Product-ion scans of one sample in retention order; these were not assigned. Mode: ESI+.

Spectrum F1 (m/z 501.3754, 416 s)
83.084 (1), 98.984 (3), 108.085 (2), 111.044 (1), 135.119 (2), 147.118 (1), 152.156 (1), 159.076 (2), 177.164 (3), 180.048 (2), 198.104 (1), 203.182 (2), 220.075 (1), 235.203 (1), 241.100 (2), 241.197 (1), 243.212 (1), 256.180 (2), 311.244 (1), 326.254 (1), 326.335 (2), 327.315 (1), 341.338 (1), 361.246 (1), 369.223 (1), 376.200 (1), 385.205 (1), 393.305 (1), 407.281 (2), 439.260 (1), 482.328 (2), 492.238 (1), 498.279 (2), 498.315 (2), 499.378 (17), 501.378 (100)

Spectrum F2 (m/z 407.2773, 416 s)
84.960 (4), 85.096 (6), 89.064 (7), 133.071 (5), 133.098 (12), 149.023 (6), 149.058 (4), 151.077 (8), 152.077 (4), 161.098 (5), 163.109 (4), 166.143 (6), 176.011 (4), 179.143 (4), 189.160 (4), 195.126 (8), 203.194 (6), 212.159 (4), 212.245 (7), 233.145 (6), 239.156 (4), 273.246 (4), 275.147 (4), 283.266 (4), 288.202 (4), 337.108 (4), 373.190 (6), 375.286 (6), 376.190 (4), 383.160 (8), 389.269 (7), 391.334 (8), 392.349 (4), 405.298 (8), 405.349 (10), 407.279 (100)

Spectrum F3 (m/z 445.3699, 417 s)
83.087 (3), 111.080 (5), 136.075 (5), 137.079 (3), 151.079 (4), 165.056 (5), 165.090 (43), 166.091 (6), 182.082 (6), 191.107 (4), 293.282 (4), 427.356 (5), 429.363 (5), 443.272 (5), 443.335 (100), 445.367 (31)

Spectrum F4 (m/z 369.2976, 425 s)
105.077 (2), 132.095 (2), 148.117 (2), 149.059 (2), 155.058 (2), 155.103 (1), 165.092 (2), 165.169 (2), 187.152 (1), 189.160 (1), 229.197 (2), 267.996 (2), 285.257 (1), 287.214 (3), 303.133 (2), 303.231 (3), 313.076 (2), 322.312 (2), 334.224 (1), 350.300 (2), 351.281 (1), 351.903 (2), 352.232 (2), 367.138 (20), 367.188 (3), 367.256 (4), 367.348 (2), 369.297 (100)

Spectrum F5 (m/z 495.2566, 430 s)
89.026 (2), 109.030 (2), 109.069 (2), 121.099 (3), 139.113 (4), 155.011 (11), 173.021 (4), 177.117 (3), 190.868 (2), 229.048 (5), 230.052 (2), 251.046 (4), 253.123 (2), 257.237 (3), 283.172 (6), 291.228 (6), 327.072 (2), 338.265 (2), 363.180 (3), 364.177 (2), 415.231 (3), 419.218 (2), 426.402 (3), 435.378 (2), 439.199 (7), 456.305 (3), 463.325 (2), 477.347 (3), 478.364 (3), 479.388 (6), 492.333 (2), 492.380 (3), 493.272 (3), 493.326 (12), 493.390 (12), 495.257 (100)

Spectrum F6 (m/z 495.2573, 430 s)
83.080 (4), 89.026 (4), 97.100 (5), 121.101 (9), 135.118 (7), 139.109 (6), 143.048 (4), 155.010 (14), 161.126 (4), 175.154 (5), 176.152 (6), 183.108 (4), 187.147 (5), 253.189 (4), 257.167 (4), 269.229 (5), 273.220 (4), 283.167 (7), 291.233 (26), 339.270 (4), 377.354 (4), 385.161 (4), 413.312 (5), 431.781 (4), 439.203 (14), 475.338 (4), 475.368 (6), 475.412 (4), 479.398 (7), 480.407 (4), 492.332 (4), 492.360 (5), 493.330 (20), 493.389 (42), 493.435 (6), 495.255 (100)

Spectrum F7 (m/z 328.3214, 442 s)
85.096 (10), 95.089 (12), 97.054 (8), 97.105 (16), 98.107 (10), 103.074 (6), 107.073 (7), 110.098 (11), 111.042 (9), 147.116 (7), 148.118 (10), 163.071 (10), 176.154 (7), 187.074 (8), 189.160 (11), 201.057 (10), 207.124 (13), 244.213 (6), 264.135 (9), 280.241 (28), 285.307 (11), 310.309 (11), 311.292 (22), 326.163 (21), 326.203 (58), 326.283 (5), 328.323 (100)

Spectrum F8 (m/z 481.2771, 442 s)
79.019 (4), 87.092 (4), 98.983 (3), 113.090 (4), 125.100 (4), 137.040 (3), 142.949 (4), 147.119 (4), 153.051 (3), 167.109 (8), 171.121 (4), 177.089 (3), 184.180 (4), 197.129 (6), 205.119 (5), 221.122 (4), 221.192 (4), 275.050 (4), 296.130 (4), 328.233 (4), 332.183 (4), 395.298 (3), 397.269 (3), 423.161 (4), 423.201 (9), 436.390 (4), 443.327 (4), 443.359 (5), 461.370 (5), 463.352 (3), 465.365 (4), 479.225 (9), 479.259 (32), 479.320 (8), 479.361 (12), 481.280 (100)

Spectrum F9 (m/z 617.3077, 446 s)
123.115 (3), 137.097 (4), 149.130 (6), 155.109 (4), 169.025 (4), 179.070 (13), 191.141 (3), 195.102 (6), 233.175 (5), 251.194 (4), 253.110 (3), 255.206 (4), 259.035 (8), 269.137 (12), 275.024 (4), 276.812 (3), 315.093 (17), 321.238 (4), 323.083 (4), 333.112 (6), 337.084 (5), 351.143 (5), 357.269 (4), 438.294 (4), 447.220 (4), 480.414 (4), 493.853 (4), 515.446 (4), 529.438 (4), 599.429 (5), 600.457 (5), 612.922 (7), 613.909 (7), 614.441 (12), 615.458 (21), 617.305 (100)

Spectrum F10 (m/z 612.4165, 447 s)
81.032 (4), 103.045 (4), 115.074 (4), 147.116 (7), 157.059 (3), 163.127 (3), 175.132 (4), 179.070 (3), 186.126 (5), 209.057 (3), 215.141 (3), 233.175 (4), 235.169 (4), 244.172 (6), 255.157 (3), 259.038 (4), 269.136 (4), 295.236 (3), 317.171 (3), 321.197 (3), 360.247 (3), 389.251 (3), 428.247 (3), 515.385 (3), 553.270 (3), 563.385 (7), 593.396 (3), 593.479 (3), 608.797 (3), 608.870 (4), 609.325 (5), 609.406 (8), 609.454 (4), 610.347 (3), 610.434 (9), 612.413 (100)

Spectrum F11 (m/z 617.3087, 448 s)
123.079 (5), 127.113 (8), 147.081 (4), 163.120 (5), 167.069 (5), 179.059 (10), 186.125 (4), 213.077 (6), 281.192 (5), 299.259 (8), 308.234 (6), 315.104 (14), 315.189 (9), 323.252 (5), 331.089 (5), 331.204 (7), 334.253 (5), 335.185 (5), 337.260 (8), 368.203 (8), 371.234 (5), 389.171 (11), 401.289 (9), 423.369 (6), 468.322 (4), 502.366 (4), 561.247 (8), 571.887 (5), 599.439 (7), 611.503 (5), 613.436 (8), 613.920 (12), 614.432 (18), 614.589 (6), 615.450 (34), 617.306 (100)

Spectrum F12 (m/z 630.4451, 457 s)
117.090 (100), 157.105 (30), 159.133 (17), 175.135 (43), 185.190 (12), 186.123 (51), 205.148 (13), 221.232 (14), 232.155 (12), 233.172 (25), 242.193 (14), 244.164 (27), 245.167 (14), 255.151 (12), 261.114 (13), 273.183 (16), 302.216 (15), 303.205 (11), 309.281 (21), 311.296 (15), 369.184 (16), 370.025 (12), 389.254 (11), 446.308 (14), 489.385 (13), 513.368 (13), 551.379 (15), 587.268 (15), 619.398 (29), 619.887 (15), 621.419 (16), 627.360 (15), 627.415 (34), 628.415 (23), 630.443 (25)

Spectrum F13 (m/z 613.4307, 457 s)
85.089 (1), 105.074 (2), 120.067 (1), 121.100 (1), 133.100 (2), 149.131 (1), 151.154 (2), 165.088 (2), 165.121 (1), 175.146 (1), 193.157 (1), 198.156 (1), 220.128 (2), 270.321 (2), 293.707 (1), 297.235 (3), 303.212 (1), 310.278 (2), 315.184 (1), 331.173 (2), 403.194 (1), 435.349 (2), 440.315 (2), 462.346 (2), 562.370 (2), 592.491 (2), 593.440 (2), 597.445 (2), 610.339 (2), 610.399 (2), 610.522 (1), 611.364 (2), 611.427 (10), 611.881 (1), 611.915 (4), 613.430 (100)

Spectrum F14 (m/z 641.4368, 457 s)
109.102 (6), 117.093 (8), 150.133 (3), 164.063 (3), 186.125 (4), 201.070 (4), 203.079 (3), 215.091 (3), 215.141 (5), 233.167 (3), 247.182 (5), 260.261 (4), 285.242 (3), 303.111 (3), 311.290 (4), 324.094 (4), 325.201 (7), 337.102 (8), 343.178 (3), 353.138 (3), 357.274 (7), 360.780 (4), 372.261 (3), 379.301 (3), 457.304 (3), 487.323 (6), 505.331 (3), 563.385 (3), 638.957 (9), 639.447 (11), 641.437 (100)

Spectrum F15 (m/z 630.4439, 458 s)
108.086 (12), 117.091 (100), 141.087 (11), 167.089 (13), 173.119 (11), 175.134 (55), 186.123 (77), 215.145 (27), 233.171 (25), 244.165 (30), 251.182 (17), 273.195 (10), 291.218 (14), 313.186 (15), 323.257 (10), 349.277 (10), 362.185 (12), 389.247 (12), 447.296 (10), 455.160 (14), 469.354 (11), 489.339 (13), 505.329 (15), 515.353 (11), 533.368 (18), 587.379 (14), 603.427 (23), 613.459 (14), 619.386 (38), 619.902 (24), 621.437 (15), 622.423 (12), 627.427 (37), 628.389 (10), 628.430 (31)

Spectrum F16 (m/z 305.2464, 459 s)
89.024 (6), 95.044 (6), 119.076 (5), 121.099 (3), 145.084 (11), 163.154 (5), 174.101 (5), 183.135 (3), 184.050 (3), 212.241 (4), 253.200 (4), 289.115 (4), 289.269 (3), 303.178 (4), 303.278 (5), 305.243 (100)

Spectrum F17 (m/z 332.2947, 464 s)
81.070 (4), 93.054 (3), 95.038 (5), 98.065 (5), 99.118 (5), 105.034 (10), 109.100 (8), 111.118 (3), 117.068 (5), 119.082 (4), 121.100 (6), 123.081 (4), 123.114 (4), 124.074 (4), 142.110 (3), 149.012 (6), 149.059 (100), 150.047 (3), 150.069 (8), 150.104 (3), 151.092 (9), 152.109 (3), 154.118 (6), 167.124 (4), 180.113 (5), 183.879 (3), 191.093 (4), 203.114 (5), 205.770 (3), 207.121 (3), 215.027 (5), 252.870 (3), 332.295 (92)

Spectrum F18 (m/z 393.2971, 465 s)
86.094 (5), 107.078 (6), 137.131 (6), 143.081 (4), 149.139 (9), 151.072 (8), 157.121 (4), 163.107 (6), 163.145 (4), 185.133 (4), 187.153 (5), 229.121 (5), 285.231 (4), 310.041 (4), 311.240 (6), 358.279 (4), 373.284 (6), 391.293 (4), 393.294 (100)

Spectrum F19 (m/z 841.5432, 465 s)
99.046 (3), 99.117 (3), 117.090 (4), 120.094 (7), 128.072 (4), 205.980 (5), 252.163 (3), 257.741 (3), 261.119 (6), 266.117 (3), 305.960 (3), 323.091 (4), 365.138 (4), 401.284 (11), 425.025 (4), 427.296 (6), 445.313 (11), 446.315 (7), 471.332 (3), 483.306 (3), 489.334 (9), 499.367 (4), 513.367 (5), 533.352 (3), 535.361 (3), 621.420 (4), 689.482 (4), 709.512 (4), 820.568 (8), 833.000 (3), 837.236 (4), 837.411 (5), 837.557 (5), 838.424 (5), 839.577 (4), 841.540 (100)

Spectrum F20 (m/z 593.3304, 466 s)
89.057 (7), 101.058 (9), 109.104 (10), 118.068 (8), 151.075 (11), 173.131 (8), 207.184 (10), 213.121 (25), 253.812 (7), 265.126 (9), 267.176 (8), 273.192 (10), 299.236 (9), 305.187 (8), 311.309 (21), 313.282 (9), 321.280 (8), 322.291 (9), 342.190 (10), 353.419 (7), 374.397 (8), 405.372 (9), 455.147 (9), 499.344 (8), 500.475 (9), 529.426 (7), 537.261 (15), 546.430 (10), 575.468 (25), 576.476 (10), 582.372 (11), 590.414 (18), 591.355 (17), 591.402 (31), 591.450 (17), 593.331 (100)

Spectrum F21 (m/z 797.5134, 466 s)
101.072 (6), 117.090 (7), 147.082 (5), 159.102 (5), 267.161 (5), 279.063 (5), 283.260 (5), 290.707 (6), 323.093 (9), 337.108 (6), 339.249 (6), 357.263 (5), 367.112 (13), 368.113 (7), 393.171 (5), 401.289 (18), 427.302 (6), 445.314 (25), 446.329 (6), 481.332 (5), 483.383 (7), 489.337 (9), 507.263 (7), 525.268 (9), 538.523 (38), 593.345 (6), 641.366 (5), 729.938 (5), 793.505 (14), 793.564 (10), 794.564 (9), 794.611 (5), 795.431 (6), 795.510 (7), 795.555 (10), 797.518 (100)

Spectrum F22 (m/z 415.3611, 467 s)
83.087 (5), 97.065 (5), 101.071 (3), 111.115 (5), 119.091 (6), 123.076 (7), 149.131 (5), 151.076 (100), 157.099 (4), 160.086 (4), 164.120 (4), 179.104 (3), 183.093 (3), 191.106 (23), 205.121 (16), 207.153 (6), 229.139 (4), 241.190 (4), 251.273 (11), 255.215 (12), 273.223 (9), 275.202 (4), 285.253 (4), 311.280 (6), 319.253 (5), 333.292 (5), 339.186 (4), 355.272 (5), 357.275 (5), 359.291 (5), 377.306 (5), 398.310 (4), 398.350 (3), 413.166 (4), 413.332 (11), 413.367 (11)

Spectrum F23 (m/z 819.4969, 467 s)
101.072 (3), 117.070 (3), 137.133 (3), 143.049 (3), 152.062 (3), 160.085 (3), 161.134 (3), 164.916 (3), 169.025 (3), 197.008 (3), 217.093 (4), 221.119 (3), 236.093 (3), 261.218 (3), 286.217 (3), 323.246 (4), 337.106 (4), 337.238 (3), 347.006 (3), 423.101 (3), 435.089 (4), 435.233 (3), 503.248 (3), 551.165 (4), 601.384 (4), 735.289 (4), 778.015 (3), 815.560 (5), 815.618 (3), 816.466 (4), 816.535 (5), 816.564 (5), 817.051 (3), 817.471 (3), 817.531 (5), 819.498 (100)

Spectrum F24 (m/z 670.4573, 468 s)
76.074 (3), 81.031 (5), 87.042 (3), 111.084 (3), 117.094 (9), 135.107 (5), 175.133 (6), 181.124 (3), 188.107 (5), 215.146 (5), 219.150 (3), 247.085 (4), 251.141 (3), 283.260 (3), 311.299 (3), 361.197 (3), 365.132 (3), 387.243 (3), 412.987 (3), 429.286 (3), 447.313 (3), 466.366 (3), 501.307 (4), 577.233 (3), 621.422 (4), 625.559 (3), 633.409 (3), 649.405 (4), 652.417 (4), 666.551 (4), 667.445 (6), 667.512 (11), 667.975 (10), 668.487 (19), 670.458 (100)

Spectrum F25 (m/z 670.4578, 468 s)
117.095 (4), 175.133 (4), 186.125 (5), 215.150 (4), 227.136 (3), 244.167 (3), 284.182 (3), 288.089 (3), 291.224 (5), 302.207 (4), 302.697 (3), 304.200 (3), 308.899 (3), 313.200 (3), 337.113 (4), 365.139 (3), 366.320 (3), 399.322 (3), 409.317 (3), 418.795 (3), 447.304 (4), 470.259 (3), 563.385 (4), 626.185 (3), 661.446 (3), 667.349 (3), 667.400 (4), 667.485 (8), 667.981 (6), 668.487 (17), 668.955 (4), 670.459 (100)

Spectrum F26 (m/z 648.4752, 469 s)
108.085 (4), 117.090 (31), 175.135 (27), 204.156 (5), 289.205 (3), 291.209 (4), 337.106 (100), 338.109 (11), 339.116 (7), 365.142 (3), 369.798 (3), 381.290 (3), 399.155 (3), 603.435 (4), 642.394 (4)

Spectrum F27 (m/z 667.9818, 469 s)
83.084 (21), 102.097 (13), 117.092 (70), 126.027 (13), 175.135 (17), 186.133 (15), 215.145 (39), 221.227 (12), 255.158 (11), 273.187 (17), 291.227 (14), 299.258 (11), 312.319 (12), 337.103 (16), 355.236 (11), 357.261 (44), 389.262 (20), 401.287 (20), 447.302 (12), 449.949 (14), 477.265 (12), 505.350 (14), 506.334 (12), 511.476 (11), 523.529 (13), 660.488 (13), 663.095 (14), 664.463 (14), 665.434 (100), 666.386 (14), 666.449 (28)

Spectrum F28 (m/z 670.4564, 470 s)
81.029 (2), 117.089 (7), 175.132 (8), 186.124 (6), 206.140 (2), 215.151 (3), 233.172 (3), 244.164 (9), 273.187 (8), 301.187 (2), 302.209 (7), 353.248 (3), 360.249 (3), 371.249 (2), 389.252 (4), 447.296 (3), 505.343 (3), 525.852 (3), 563.378 (4), 621.413 (3), 656.447 (2), 659.467 (5), 659.971 (5), 667.035 (2), 667.440 (6), 667.496 (5), 667.980 (13), 668.394 (2), 668.476 (10), 670.456 (100)

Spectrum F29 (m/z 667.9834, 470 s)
117.091 (39), 175.136 (26), 186.128 (12), 215.146 (20), 233.169 (13), 271.708 (9), 273.697 (14), 307.266 (12), 323.095 (12), 331.231 (10), 337.108 (9), 338.106 (11), 347.294 (11), 357.261 (21), 358.274 (12), 365.134 (31), 366.137 (9), 389.246 (11), 401.279 (9), 403.367 (11), 419.127 (8), 447.309 (13), 481.263 (9), 533.339 (8), 622.410 (9), 659.476 (29), 659.965 (15), 663.627 (8), 664.232 (8), 664.512 (14), 665.439 (100), 666.432 (29), 667.977 (28)

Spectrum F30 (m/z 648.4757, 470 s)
108.082 (5), 115.074 (7), 117.090 (26), 137.107 (11), 166.127 (8), 175.133 (26), 176.136 (3), 195.148 (4), 204.152 (16), 233.181 (5), 291.227 (5), 312.193 (4), 337.106 (100), 338.107 (11), 339.124 (4), 342.289 (3), 349.242 (4), 352.258 (5), 466.346 (5), 495.323 (3), 621.416 (3), 645.443 (5), 645.485 (4), 646.487 (8)

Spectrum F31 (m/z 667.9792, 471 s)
99.082 (15), 117.091 (74), 133.100 (17), 149.101 (15), 175.128 (24), 177.128 (14), 186.116 (22), 215.146 (21), 233.179 (20), 244.168 (28), 251.066 (14), 273.177 (15), 291.216 (18), 295.227 (14), 302.206 (20), 311.298 (23), 313.230 (16), 325.197 (14), 331.208 (18), 337.105 (18), 353.235 (16), 357.262 (32), 365.136 (32), 366.161 (16), 389.264 (17), 419.211 (23), 505.339 (26), 563.396 (15), 656.993 (17), 659.964 (42), 660.480 (18), 665.434 (100), 665.487 (44), 665.703 (18), 666.439 (39), 667.981 (47)

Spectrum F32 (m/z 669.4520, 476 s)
85.100 (7), 115.074 (14), 117.092 (25), 151.122 (7), 156.095 (7), 169.012 (8), 177.119 (6), 195.081 (8), 225.117 (9), 243.161 (14), 274.050 (6), 289.090 (7), 307.150 (6), 313.101 (7), 316.700 (7), 337.104 (7), 365.143 (9), 387.215 (6), 389.255 (16), 403.305 (10), 561.362 (9), 610.429 (7), 615.380 (6), 621.434 (8), 632.495 (8), 662.960 (7), 665.636 (7), 666.433 (32), 666.531 (11), 666.977 (12), 667.409 (12), 667.487 (34), 669.454 (100)

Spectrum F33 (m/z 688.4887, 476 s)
85.101 (25), 117.091 (82), 120.966 (26), 131.051 (30), 133.101 (33), 140.042 (27), 141.164 (25), 159.060 (28), 165.023 (27), 168.108 (28), 175.107 (29), 175.131 (59), 176.914 (25), 186.150 (41), 201.163 (28), 215.018 (25), 217.195 (35), 221.162 (29), 233.176 (41), 235.168 (29), 252.241 (26), 303.223 (32), 315.251 (28), 319.214 (33), 340.165 (26), 340.246 (37), 355.268 (60), 357.276 (45), 465.326 (27), 607.434 (34), 629.429 (34), 668.575 (33), 685.417 (60), 685.498 (37), 686.507 (60), 688.492 (100)

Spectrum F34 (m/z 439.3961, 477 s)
81.070 (13), 95.088 (25), 109.103 (27), 119.085 (13), 121.046 (12), 121.102 (12), 123.117 (28), 125.132 (15), 131.088 (16), 133.102 (10), 145.098 (9), 149.132 (15), 151.148 (10), 174.145 (9), 191.182 (20), 192.175 (8), 204.184 (9), 215.184 (10), 229.192 (11), 244.899 (8), 245.190 (18), 247.209 (19), 253.201 (10), 259.202 (14), 271.212 (16), 285.261 (20), 299.231 (17), 299.288 (16), 300.280 (13), 384.287 (9), 398.381 (11), 407.363 (12), 419.329 (9), 421.380 (16), 437.342 (9), 439.395 (100)

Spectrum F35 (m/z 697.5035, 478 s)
81.030 (100), 111.080 (38), 117.091 (49), 121.102 (34), 175.135 (63), 186.128 (43), 188.152 (38), 197.116 (37), 217.100 (35), 218.154 (47), 233.029 (34), 233.172 (47), 239.171 (34), 244.168 (43), 259.763 (37), 271.150 (37), 302.695 (33), 303.716 (34), 305.251 (40), 367.266 (36), 407.292 (30), 444.179 (35), 447.301 (43), 448.279 (35), 459.315 (40), 611.385 (36), 661.896 (33), 679.528 (34), 692.943 (36), 694.471 (52), 695.561 (48)

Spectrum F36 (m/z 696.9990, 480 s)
87.049 (15), 103.888 (16), 117.092 (87), 148.004 (24), 186.124 (34), 190.930 (16), 204.149 (21), 215.142 (47), 233.173 (24), 243.812 (16), 244.165 (43), 273.188 (26), 302.211 (52), 332.228 (15), 429.279 (21), 447.294 (21), 448.290 (20), 503.301 (20), 527.411 (15), 545.372 (19), 677.521 (18), 688.998 (24), 693.454 (20), 694.348 (19), 694.392 (15), 694.515 (21), 695.023 (22), 697.003 (100)

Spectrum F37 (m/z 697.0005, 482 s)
81.031 (25), 99.081 (21), 117.089 (81), 157.121 (22), 175.135 (100), 186.128 (20), 206.138 (24), 215.148 (60), 233.176 (30), 244.162 (57), 273.186 (55), 291.217 (35), 311.294 (21), 313.197 (29), 331.208 (30), 331.728 (25), 338.267 (19), 389.252 (24), 447.283 (23), 545.348 (18), 563.372 (31), 563.821 (18), 620.395 (20), 621.427 (37), 679.460 (31), 686.506 (18), 688.988 (50), 689.490 (29), 692.950 (18), 695.424 (23)

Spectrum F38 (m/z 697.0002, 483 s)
97.069 (14), 99.079 (16), 101.099 (24), 115.073 (19), 117.089 (27), 175.132 (41), 186.122 (15), 215.148 (34), 233.176 (14), 244.166 (43), 273.182 (30), 299.735 (26), 302.205 (19), 313.200 (27), 320.234 (17), 331.226 (15), 360.258 (22), 368.161 (18), 389.243 (24), 447.289 (25), 487.325 (14), 505.333 (17), 679.453 (22), 686.512 (17), 688.480 (24), 688.994 (20), 693.473 (18), 693.923 (14), 694.447 (14), 694.535 (14), 695.041 (26), 695.449 (17), 695.493 (21), 696.997 (100)

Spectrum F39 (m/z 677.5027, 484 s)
87.047 (12), 99.082 (12), 108.053 (4), 108.088 (14), 115.081 (8), 117.091 (29), 137.109 (12), 157.119 (6), 159.116 (4), 166.128 (16), 175.132 (28), 176.061 (4), 177.109 (4), 185.027 (4), 195.148 (5), 203.186 (4), 204.152 (19), 213.165 (8), 233.176 (31), 234.176 (6), 244.170 (4), 262.189 (4), 264.971 (4), 281.226 (4), 291.219 (8), 310.237 (3), 318.226 (3), 320.275 (7), 337.108 (39), 338.106 (7), 365.135 (100), 366.143 (15), 404.281 (4), 536.537 (7), 537.547 (6), 674.502 (4)

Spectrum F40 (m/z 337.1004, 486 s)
81.033 (1), 121.102 (1), 126.090 (1), 128.107 (1), 133.101 (1), 155.118 (1), 179.091 (1), 181.124 (1), 238.217 (1), 263.236 (1), 280.251 (1), 307.139 (1), 335.182 (1), 337.104 (100)

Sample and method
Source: Homo sapiens
MS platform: maXis
Material: feces
Dataset: Danone fermentation study
Keywords: fecal, fermentation, fermented foods
